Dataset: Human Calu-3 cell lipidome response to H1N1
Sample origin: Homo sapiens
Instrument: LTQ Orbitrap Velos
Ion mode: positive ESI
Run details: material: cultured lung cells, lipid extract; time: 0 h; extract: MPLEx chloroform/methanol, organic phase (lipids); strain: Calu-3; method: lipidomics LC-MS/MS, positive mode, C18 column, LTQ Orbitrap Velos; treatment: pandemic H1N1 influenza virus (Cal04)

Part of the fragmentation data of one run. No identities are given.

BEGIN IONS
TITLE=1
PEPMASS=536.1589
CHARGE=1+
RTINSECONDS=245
503.1015 3
415.0311 47
359.0236 17
344.9715 20
341.0127 14
326.9611 10
299.0578 100
281.0474 96
239.0932 4
223.0604 12
221.0814 16
215.2383 2
210.0473 2
167.0539 9
149.0429 67
147.0639 8
END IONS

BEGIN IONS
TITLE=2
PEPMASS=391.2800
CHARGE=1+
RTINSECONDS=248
373.2619 2
279.1060 100
261.0683 21
259.9944 2
166.9888 19
148.9516 78
113.0587 25
END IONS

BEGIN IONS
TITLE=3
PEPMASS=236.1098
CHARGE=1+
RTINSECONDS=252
227.9213 3
222.8904 3
218.1497 3
212.8942 13
199.8736 7
194.8838 2
189.8786 23
171.8681 16
168.0744 3
159.0630 11
138.1259 100
96.0799 2
END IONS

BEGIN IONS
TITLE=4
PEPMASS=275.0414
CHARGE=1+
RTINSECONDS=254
243.0149 56
235.9053 7
213.0043 15
201.0438 7
197.1122 15
196.1091 13
173.1254 10
165.0288 26
149.0339 23
147.0185 50
135.0283 6
117.0086 100
98.9741 31
97.0040 14
END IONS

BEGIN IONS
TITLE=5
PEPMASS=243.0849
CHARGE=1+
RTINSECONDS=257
226.1154 100
225.1966 82
216.1570 4
208.7583 2
207.0499 6
201.0341 4
200.2260 6
199.0581 19
197.1555 10
183.9408 2
180.9247 3
173.0826 10
172.0133 4
169.0514 3
165.1115 10
161.0957 10
154.0812 3
147.0670 2
145.1714 8
127.0791 5
126.0545 6
112.9306 3
END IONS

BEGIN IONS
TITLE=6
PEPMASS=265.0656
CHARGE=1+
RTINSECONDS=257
265.0648 100
247.2392 5
247.2049 3
247.1631 5
247.0530 3
237.1134 6
225.0682 2
224.9747 4
223.9751 47
223.2066 2
222.9733 65
216.9725 3
207.1210 4
206.1367 4
192.8551 2
188.9794 16
173.1297 2
167.0037 2
123.1149 4
123.0790 3
122.0698 5
111.0785 2
109.0993 3
98.9374 2
95.0843 6
93.0695 3
END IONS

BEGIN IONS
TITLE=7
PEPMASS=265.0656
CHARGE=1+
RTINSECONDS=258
247.2112 100
237.1222 9
233.0925 7
229.2500 2
223.1229 8
220.9863 7
220.1238 3
207.2342 9
206.1487 52
205.1264 11
191.1052 12
188.1579 4
175.1942 2
169.1612 3
167.0692 5
164.9311 2
155.1922 5
151.0562 2
147.0308 6
144.0399 3
137.1055 7
131.0928 2
97.1181 3
END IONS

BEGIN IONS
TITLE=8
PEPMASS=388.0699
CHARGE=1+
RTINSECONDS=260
371.1739 100
370.0975 52
360.9522 3
356.2004 3
353.2425 3
351.7542 6
349.9702 5
346.8286 4
345.9916 7
344.1479 7
343.0786 5
331.9856 3
330.2099 12
328.1015 6
325.9932 7
325.1186 12
313.9738 2
294.3539 3
289.2919 2
284.3474 2
276.7622 3
272.0313 3
266.7788 3
255.2574 6
229.2547 4
166.1299 2
138.0450 3
134.9691 3
END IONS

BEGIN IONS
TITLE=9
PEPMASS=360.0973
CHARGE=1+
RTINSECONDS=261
343.1403 12
342.1463 25
341.3293 5
330.7598 2
321.1866 2
319.0275 8
317.0239 2
316.2681 7
315.3524 7
303.3243 2
301.0970 7
299.9150 2
297.0059 4
283.0935 2
276.1176 3
274.9278 5
270.2317 11
247.1143 3
246.2251 3
245.1427 4
242.0410 100
231.2452 3
221.1781 4
220.0331 28
END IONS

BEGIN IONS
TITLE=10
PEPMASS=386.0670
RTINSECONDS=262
377.6754 21
369.2218 85
368.1294 100
367.2323 14
359.0608 10
355.9628 20
355.2270 9
351.3185 14
344.8578 15
342.0169 13
328.2307 16
327.3708 16
326.1676 34
323.2324 17
316.2759 6
304.0456 17
301.0044 5
295.1911 7
289.2314 6
287.2848 7
282.0513 9
274.9043 17
259.9979 9
255.1832 9
241.1453 11
204.9975 11
184.1804 6
138.1579 8
END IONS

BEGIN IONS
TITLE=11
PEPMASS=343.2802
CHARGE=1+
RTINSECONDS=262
330.8458 15
320.8504 100
316.8532 21
272.0386 12
269.1329 10
255.1150 19
240.2287 88
229.9209 27
168.8360 12
143.0087 13
138.9913 14
127.0287 10
END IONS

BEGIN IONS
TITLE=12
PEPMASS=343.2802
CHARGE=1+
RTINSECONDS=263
327.1938 18
326.0684 32
325.1664 70
311.3098 10
307.1321 16
302.1300 9
299.1733 8
297.1342 14
285.0081 21
283.1079 17
281.0415 17
280.0177 8
269.1858 23
265.0875 8
257.9378 11
255.1758 25
243.0966 78
240.8945 9
240.1591 90
231.1706 100
229.2288 7
213.0798 8
199.1217 14
167.1155 7
162.9743 10
119.0661 53
101.0235 23
97.0840 8
END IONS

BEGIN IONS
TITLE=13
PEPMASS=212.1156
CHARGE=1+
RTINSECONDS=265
195.1537 22
194.1641 39
193.1016 12
184.2197 5
169.9119 3
153.0361 7
151.9848 10
147.1796 4
142.1241 100
141.1775 8
130.0977 6
94.0866 4
END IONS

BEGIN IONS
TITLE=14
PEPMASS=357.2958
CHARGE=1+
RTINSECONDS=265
326.8498 32
317.8594 5
316.8537 100
287.0028 21
285.0045 4
267.9635 34
227.9222 19
212.1130 5
206.7832 4
204.1544 3
198.9238 3
198.0498 5
182.0215 4
156.0052 3
139.9857 3
133.0479 5
125.0562 3
115.0374 68
108.1434 3
104.0192 3
END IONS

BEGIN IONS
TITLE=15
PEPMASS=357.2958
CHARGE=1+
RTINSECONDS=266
348.8149 2
340.1071 10
339.1745 9
317.0033 2
313.0743 2
299.1836 4
245.1237 100
227.0257 19
132.9994 21
114.9925 35
113.1441 8
END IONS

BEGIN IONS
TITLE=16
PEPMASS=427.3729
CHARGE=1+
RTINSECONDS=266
269.2075 5
242.8966 2
164.9184 3
147.0630 4
136.0602 4
129.0530 61
128.9502 3
111.0427 100
101.0585 47
END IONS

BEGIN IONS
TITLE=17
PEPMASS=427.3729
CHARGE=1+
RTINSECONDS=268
409.2611 2
287.1501 25
269.1158 100
141.1426 2
128.9647 13
111.0616 4
END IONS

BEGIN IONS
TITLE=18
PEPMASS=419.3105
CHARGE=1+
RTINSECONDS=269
402.1317 12
401.0645 22
384.2376 4
376.9341 2
376.2122 2
361.2540 3
360.0239 3
359.0678 6
356.8963 2
347.0131 2
345.1372 2
334.9461 3
334.2015 4
320.1448 2
302.9203 2
293.1453 45
289.2313 2
275.0556 100
273.8323 3
271.1781 2
167.1364 4
148.9785 11
127.0626 49
END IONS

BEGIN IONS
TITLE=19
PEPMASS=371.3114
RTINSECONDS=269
361.9572 5
355.0662 22
301.0543 7
299.0546 5
285.0056 44
283.0424 6
268.2606 9
266.9954 6
206.1854 4
195.0342 6
170.9938 4
169.0498 4
157.8023 3
157.1640 3
152.8639 4
151.0386 6
149.0425 14
147.0627 12
138.9908 4
129.0530 84
111.0426 100
101.0585 43
END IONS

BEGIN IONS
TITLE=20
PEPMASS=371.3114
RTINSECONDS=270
356.0376 4
355.0923 83
354.1837 3
353.1509 7
283.0021 3
259.1489 100
241.1516 34
147.0279 24
129.0150 28
111.0635 4
END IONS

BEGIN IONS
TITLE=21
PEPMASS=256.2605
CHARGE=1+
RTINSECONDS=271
239.0858 64
238.1494 100
229.1661 11
228.1453 18
221.1791 5
220.1817 11
215.9310 3
214.9882 9
213.2458 4
212.1451 9
210.1234 9
196.9143 7
196.1868 19
195.0312 2
188.0549 4
186.0666 15
185.0228 3
171.8816 3
168.1282 3
165.1308 3
163.0699 3
159.0623 32
149.1418 3
138.0740 3
131.0874 3
130.1348 6
112.0922 2
85.0073 3
END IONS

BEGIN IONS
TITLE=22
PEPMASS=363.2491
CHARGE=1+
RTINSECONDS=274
348.3389 2
345.9107 3
345.1322 18
327.1484 3
319.0274 4
305.1665 7
303.0161 3
265.1457 22
247.0551 100
148.9767 17
99.1245 21
END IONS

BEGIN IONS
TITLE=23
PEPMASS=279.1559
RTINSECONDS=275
261.2528 38
251.2335 5
243.2289 5
237.9984 5
223.1491 2
219.0883 8
206.0741 2
205.0177 100
203.0949 2
179.1826 3
167.0752 17
166.1515 6
148.9457 16
133.1201 2
END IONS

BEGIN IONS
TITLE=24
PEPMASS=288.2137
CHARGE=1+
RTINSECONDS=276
272.1455 3
271.1221 15
257.0758 3
233.2384 4
231.1618 4
230.1093 100
229.1121 51
226.9706 3
217.1675 3
187.1307 4
145.0771 4
128.0560 3
107.0970 3
106.1353 9
85.0638 7
END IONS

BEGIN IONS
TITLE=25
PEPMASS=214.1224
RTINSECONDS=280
197.1624 9
196.1425 100
185.9701 3
172.8156 3
170.0519 5
169.0681 3
168.1516 11
158.8555 3
157.9479 78
145.0811 7
141.0667 6
136.1223 4
134.9546 5
128.9827 4
119.9604 7
114.0702 14
88.1091 3
END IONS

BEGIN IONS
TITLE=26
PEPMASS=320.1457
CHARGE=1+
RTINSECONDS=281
320.1450 24
292.1505 82
250.1515 66
238.1518 2
179.0678 71
170.0786 2
152.1050 8
142.0845 11
133.0631 94
127.0850 6
124.0742 100
123.0427 3
121.0633 2
114.0900 9
105.0685 7
END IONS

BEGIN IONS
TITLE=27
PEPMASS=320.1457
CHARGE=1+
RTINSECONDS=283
303.2611 5
302.1004 5
292.1091 100
250.1134 83
238.1873 3
179.0159 96
132.9934 37
114.0571 14
END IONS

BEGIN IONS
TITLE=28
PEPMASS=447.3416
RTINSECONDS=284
431.2009 77
430.0200 15
429.1098 35
420.0393 6
417.8797 11
405.8693 9
402.8047 11
389.0415 12
387.9975 3
387.1253 14
385.1219 5
376.0743 5
369.2704 3
363.0648 3
359.1116 5
357.9206 4
349.1292 4
343.1166 9
316.1436 4
315.0831 6
307.2193 41
289.0804 100
277.1065 4
268.9424 4
167.0751 4
149.0652 8
141.1409 52
99.0983 12
END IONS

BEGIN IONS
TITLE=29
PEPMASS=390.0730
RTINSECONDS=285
374.7250 6
373.2708 100
372.0119 76
363.3921 7
360.1624 11
354.1133 5
344.2737 13
332.1555 22
330.9288 21
330.0734 15
329.0751 8
327.9773 16
320.2080 12
305.0362 13
304.1392 6
300.0982 5
299.0481 12
288.3307 21
286.0049 8
272.1456 5
254.9270 7
251.1324 5
209.9706 5
195.2243 5
169.1982 6
139.0776 5
136.0998 5
95.0778 7
END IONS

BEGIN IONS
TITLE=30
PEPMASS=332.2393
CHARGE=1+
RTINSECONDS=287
332.2384 100
292.0458 3
290.2439 35
274.0362 7
273.1665 6
255.1555 15
248.1974 16
204.1181 1
187.8342 1
183.9707 1
171.1358 2
153.1254 11
152.8952 1
149.0115 1
145.0475 23
144.0999 8
143.1053 1
135.1150 8
133.1658 1
129.0333 1
115.0924 1
103.0375 6
98.9824 2
END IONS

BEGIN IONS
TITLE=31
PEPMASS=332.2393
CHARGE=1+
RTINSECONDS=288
315.2152 83
314.1290 37
297.3175 9
290.2915 80
288.0704 10
287.1440 21
275.0413 5
274.1653 14
273.2674 100
270.2186 21
261.0696 11
259.9838 8
255.7953 6
255.1227 63
254.0264 14
247.9808 6
245.1078 8
229.0270 8
220.1977 8
211.1289 21
179.1801 8
169.1047 5
148.0114 5
145.0776 8
136.0901 5
103.0672 6
101.0639 5
85.0281 10
END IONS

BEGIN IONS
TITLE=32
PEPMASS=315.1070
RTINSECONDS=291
297.1908 100
283.1653 15
274.1373 26
272.9466 11
269.1987 35
255.9440 6
255.2021 24
244.2167 5
243.0852 6
242.0611 5
241.2560 29
238.9484 9
234.1662 5
227.1292 5
226.0151 10
206.1196 7
195.1472 7
193.0253 13
187.1011 39
183.1577 5
182.1076 6
167.0374 6
159.1011 17
142.9274 7
138.9662 9
133.1525 15
117.0679 81
101.0776 5
END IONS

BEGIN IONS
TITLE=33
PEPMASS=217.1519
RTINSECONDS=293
200.1162 9
199.0778 42
189.0383 11
185.0391 46
183.1499 7
175.9759 49
173.0943 33
171.0240 7
168.1531 15
160.9332 4
158.9512 2
158.0028 9
157.0961 28
155.0329 47
142.9592 2
142.1367 100
128.9316 9
125.1125 5
117.0472 9
107.1364 3
102.9996 10
86.9866 39
61.0880 3
END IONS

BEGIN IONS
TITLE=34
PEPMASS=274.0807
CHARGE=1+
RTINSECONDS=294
257.0536 21
251.9214 4
231.0772 3
219.0534 5
201.0441 9
196.1093 33
173.9053 3
169.9989 4
159.0782 100
131.0839 16
117.0680 4
111.8402 3
109.0656 3
105.0679 4
102.9437 2
98.9744 6
END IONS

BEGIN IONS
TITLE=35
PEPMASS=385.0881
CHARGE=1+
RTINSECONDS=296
368.3337 29
367.0819 100
352.9765 12
350.1694 6
349.1613 8
343.8810 10
343.0211 7
341.2432 6
339.3488 7
327.2220 19
326.2508 6
325.1395 18
311.2845 8
307.1058 6
302.9559 8
295.2833 5
273.0172 8
267.0513 6
255.2113 21
241.1944 31
233.1526 6
229.0987 4
211.0524 7
179.1517 7
151.0914 5
129.1013 10
103.1374 6
97.0273 4
END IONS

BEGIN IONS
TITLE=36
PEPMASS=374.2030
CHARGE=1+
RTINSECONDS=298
374.2047 3
358.0424 17
357.0745 47
356.1768 100
332.0583 2
324.2612 3
314.0753 3
311.0267 6
304.0892 75
288.9194 5
286.2391 22
285.2082 2
274.2015 5
END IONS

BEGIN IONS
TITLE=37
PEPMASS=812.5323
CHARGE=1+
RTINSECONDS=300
795.7625 8
795.0208 14
786.6354 4
778.3947 4
776.2794 4
768.7651 10
752.5846 5
751.3956 8
749.7927 14
727.8002 8
725.6959 100
725.0889 6
718.8728 5
714.7305 16
689.8074 8
683.0042 5
645.7228 11
628.5094 8
627.6352 92
605.5836 69
548.3774 6
546.3033 4
464.2737 5
454.3021 3
430.4331 3
387.2519 6
273.1875 5
207.9603 72
END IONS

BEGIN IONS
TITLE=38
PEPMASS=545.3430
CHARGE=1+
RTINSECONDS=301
529.0618 8
528.2260 79
527.1165 100
523.1415 9
518.9470 8
509.1942 16
506.4328 12
502.3557 11
501.3348 16
500.6865 23
488.8751 15
487.4844 10
485.8856 9
485.0714 25
482.1510 9
471.2441 15
461.0074 8
460.0825 28
456.8901 11
446.8623 9
427.3506 14
424.2734 8
406.0863 14
396.2261 10
345.1325 7
332.0068 9
329.2835 14
261.1717 8
END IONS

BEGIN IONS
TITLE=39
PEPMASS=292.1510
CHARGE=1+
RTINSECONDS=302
292.1497 22
262.0699 8
261.0352 4
251.9232 3
227.9223 6
142.0848 3
133.0625 3
124.0742 100
END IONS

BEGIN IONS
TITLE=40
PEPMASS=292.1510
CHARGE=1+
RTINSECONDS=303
275.1424 100
274.2074 85
264.2159 9
262.2888 9
261.0593 47
260.2923 17
250.9624 17
247.1621 32
234.9838 11
232.9790 12
232.1267 15
228.2491 3
224.9713 3
218.8510 5
215.0247 14
212.1198 5
207.0676 11
190.0115 11
181.9360 15
181.0661 3
180.0978 11
169.1236 5
166.1729 18
148.1205 7
106.9825 7
END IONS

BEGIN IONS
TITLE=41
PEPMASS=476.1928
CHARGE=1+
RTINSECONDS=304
459.2698 100
457.5136 6
446.0170 3
443.2025 9
434.0844 2
418.3755 3
415.9416 5
392.0099 3
369.0286 20
355.0286 3
295.0361 7
221.1151 6
END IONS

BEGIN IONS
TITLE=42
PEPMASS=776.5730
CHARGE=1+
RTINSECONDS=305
767.7703 13
766.8236 11
762.2313 8
759.3381 10
746.4083 8
740.2174 5
734.4104 9
716.2080 2
715.0309 11
701.5851 7
695.4570 6
689.2855 6
679.9999 9
676.3920 5
671.6401 9
668.2367 8
660.5359 5
653.1448 8
647.3102 6
637.1887 4
622.9762 10
602.4769 6
591.5668 100
514.1406 6
392.1918 8
341.3526 3
340.1822 3
265.1526 6
END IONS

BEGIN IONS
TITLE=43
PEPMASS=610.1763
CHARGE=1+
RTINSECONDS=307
418.9902 6
415.0306 9
400.9786 11
355.0653 100
344.9701 4
299.0574 16
285.0060 26
281.0479 15
266.9960 4
239.0918 11
221.0813 29
167.0546 2
149.0428 18
END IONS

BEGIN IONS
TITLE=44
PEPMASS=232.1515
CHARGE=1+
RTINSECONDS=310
214.1750 16
214.1187 25
206.8329 11
193.0183 17
188.8715 15
174.1256 82
173.0951 36
170.9961 21
170.1155 100
157.0991 83
152.9526 12
143.1048 57
129.0690 20
112.1100 25
109.0030 19
107.0690 94
105.0826 9
END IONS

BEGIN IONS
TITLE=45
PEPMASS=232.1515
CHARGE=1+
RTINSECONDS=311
215.0391 19
214.1631 20
174.1523 5
170.1421 23
157.1570 2
107.0634 100
END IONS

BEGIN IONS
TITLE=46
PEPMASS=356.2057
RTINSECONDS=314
356.2056 100
332.9092 4
327.0332 2
326.8495 15
320.2276 3
316.8543 47
298.8439 3
288.9250 2
287.0033 4
286.1281 54
286.0066 10
285.0049 6
274.1273 3
267.9646 18
250.1519 63
227.9214 3
172.9386 1
163.0128 3
130.8296 2
128.9513 2
116.0288 2
113.0638 1
94.1166 1
91.9391 1
END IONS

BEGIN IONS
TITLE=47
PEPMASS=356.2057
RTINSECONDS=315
339.2310 56
338.2910 40
328.6868 4
321.0444 6
320.3243 10
314.9965 14
313.9450 6
313.0479 5
312.1232 13
311.1852 14
298.1920 7
297.0804 6
286.9475 3
286.1743 100
281.9803 9
279.1634 6
275.9274 3
275.3267 3
274.1059 6
270.9105 3
269.0697 7
268.0385 10
256.0781 4
250.1542 47
227.1153 5
223.1359 3
208.1057 3
157.0785 3
END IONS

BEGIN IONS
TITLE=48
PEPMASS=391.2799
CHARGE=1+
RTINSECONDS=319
375.0940 13
373.9812 4
357.2692 4
350.2286 2
347.0988 3
334.1070 2
333.1595 3
280.1195 100
279.1299 46
262.0901 18
261.0090 17
193.2337 3
168.0869 9
166.9562 11
149.9699 42
148.9353 75
114.1530 10
113.1395 24
END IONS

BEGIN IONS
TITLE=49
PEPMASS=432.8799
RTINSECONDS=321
423.9754 2
415.3248 8
322.8548 85
320.8680 100
318.9160 13
210.8584 10
208.8984 9
END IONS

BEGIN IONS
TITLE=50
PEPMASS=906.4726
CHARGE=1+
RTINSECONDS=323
898.3789 5
897.5466 4
888.5913 13
879.1827 4
877.7880 4
871.3344 3
846.1816 3
844.5398 4
819.6066 5
744.1169 3
743.4171 100
725.4814 9
689.3889 6
671.4348 15
653.3838 2
623.3657 2
615.3796 3
569.4722 5
565.4510 2
429.0644 12
401.0337 3
355.0878 5
349.9860 3
341.0249 5
324.9496 5
321.2226 5
313.0974 3
281.1671 4
END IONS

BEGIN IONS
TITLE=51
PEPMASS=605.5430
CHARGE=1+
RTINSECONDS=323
605.5421 100
453.7429 4
381.9489 4
294.7675 4
294.7491 4
277.1138 5
267.2649 11
265.2487 23
250.8765 5
247.2387 8
170.8098 4
168.1628 4
165.1617 5
163.1465 6
153.1251 5
149.1303 13
139.1099 4
137.1308 12
135.1151 32
125.1303 5
123.1155 28
121.0997 43
111.1157 25
109.1000 54
107.0844 12
97.1001 38
95.0845 80
93.0690 6
END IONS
